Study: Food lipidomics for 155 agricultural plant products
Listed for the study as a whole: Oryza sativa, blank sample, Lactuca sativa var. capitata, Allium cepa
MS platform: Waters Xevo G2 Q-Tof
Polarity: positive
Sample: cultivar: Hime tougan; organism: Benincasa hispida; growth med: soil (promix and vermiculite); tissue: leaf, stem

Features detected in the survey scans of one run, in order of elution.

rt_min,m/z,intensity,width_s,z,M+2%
11.48,392.2850,7.2e2,5,-,-
11.48,155.1160,6.8e2,3,-,-
11.48,199.1740,3.6e2,2,-,-
11.48,112.1092,3.5e2,2,-,-
11.48,111.0911,8.7e2,6,-,-
11.48,1196.1371,4.4e2,3,-,-
11.48,895.5273,3.2e2,3,-,-
11.49,536.4340,4.6e2,3,-,-
11.49,932.9202,3.2e2,1,-,-
11.49,156.1398,4.7e2,2,-,-
11.49,1305.1818,4.1e2,2,-,-
11.49,714.4896,3.4e2,2,-,-
11.50,1244.0648,3.9e2,4,-,-
11.50,890.8753,3.1e2,3,-,-
11.51,690.4877,6.2e2,4,-,-
11.51,916.9021,4.4e2,2,-,-
11.51,893.8961,3.3e2,3,-,-
11.52,147.9267,8.0e2,2,-,-
11.52,688.4767,4.2e2,4,-,-
11.52,450.3565,5.1e2,2,1,-
11.52,894.5442,4.2e2,10,-,-
11.52,691.5012,3.9e2,5,-,-
11.53,207.1584,3.3e2,4,-,-
11.53,139.1236,5.7e2,7,-,-
11.53,142.1231,3.6e2,13,-,-
11.55,983.9308,8.7e2,8,-,-
11.55,118.0886,3.8e2,2,-,-
11.55,251.1836,3.8e2,5,-,-
11.55,169.1187,3.7e2,2,-,-
11.55,156.1385,3.3e2,4,-,-
11.55,125.1092,5.9e2,5,-,-
11.55,155.1208,5.4e2,3,-,-
11.55,892.5310,3.7e2,2,-,-
11.56,688.4967,5.9e2,2,-,-
11.56,690.5156,5.7e2,3,-,-
11.56,918.9294,4.8e2,2,-,-
11.56,279.1594,3.7e2,3,-,-
11.56,984.9405,7.6e2,3,-,-
11.56,537.4404,4.0e2,3,-,-
11.57,893.5402,7.0e2,6,-,-
11.57,142.1250,5.7e2,2,-,-
11.57,892.8877,5.2e2,3,-,-
11.57,137.1032,3.5e2,2,-,-
11.57,982.9239,1.1e3,8,-,-
11.57,170.1567,3.9e2,3,-,-
11.57,719.4627,3.4e2,1,-,-
11.58,690.5008,5.5e2,1,-,-
11.58,984.9306,4.6e2,2,-,-
11.58,954.9049,3.4e2,2,-,-
11.58,716.5093,3.4e2,1,-,-
11.58,199.1726,3.1e2,4,-,-
11.58,170.1201,4.9e2,3,-,-
11.58,695.4570,4.4e2,1,-,-
11.58,427.3782,4.3e2,3,-,-
11.58,151.1199,3.9e2,2,-,-
11.58,918.9203,3.9e2,2,-,-
11.59,450.3467,4.6e2,3,-,-
11.59,758.5616,4.3e2,2,-,-
11.59,371.3152,3.9e2,2,-,-
11.59,129.1024,6.1e2,6,-,-
11.60,151.1231,5.1e2,2,-,-
11.60,185.1171,4.6e2,2,-,-
11.60,714.4982,4.2e2,4,-,-
11.60,710.4867,3.9e2,3,-,-
11.60,716.5266,3.9e2,3,-,-
11.61,688.4861,9.8e2,3,-,-
11.61,691.5127,3.4e2,3,-,-
11.61,872.5679,5.6e2,4,1,-
11.61,984.9484,4.4e2,3,-,-
11.61,934.9351,3.5e2,2,-,-
11.62,149.0204,8.1e2,4,-,-
11.62,690.4991,5.1e2,2,-,-
11.62,158.1542,4.4e2,4,-,-
11.62,892.9191,3.7e2,2,-,-
11.62,155.1167,7.4e2,7,-,-
11.63,942.8966,4.5e2,3,-,-
11.63,982.9430,5.9e2,2,-,-
11.64,125.1090,6.6e2,2,-,-
11.64,128.1026,5.1e2,1,-,-
11.64,944.9227,4.6e2,2,-,-
11.64,190.9601,9.2e2,2,-,-
11.64,151.1226,7.1e2,5,-,-
11.64,689.4959,4.1e2,5,-,-
11.65,871.5765,7.4e2,4,-,-
11.65,139.1229,5.7e2,6,-,-
11.65,894.5270,4.9e2,2,-,-
11.65,1024.9604,4.5e2,2,-,-
11.65,301.2148,6.3e2,3,-,-
11.65,714.5092,4.7e2,3,-,-
11.66,188.9630,5.6e2,1,-,-
11.66,536.4395,8.3e2,2,-,-
11.66,892.5251,4.0e2,3,-,-
11.66,147.9310,1.6e3,4,-,-
11.67,695.4517,4.4e2,3,-,-
11.67,575.4997,3.8e2,3,-,-
11.67,427.3709,4.2e2,2,-,-
11.67,170.1583,3.5e2,3,-,-
11.68,871.5566,7.5e2,2,-,-
11.68,712.5007,7.2e2,2,-,-
11.68,151.1185,4.9e2,2,-,-
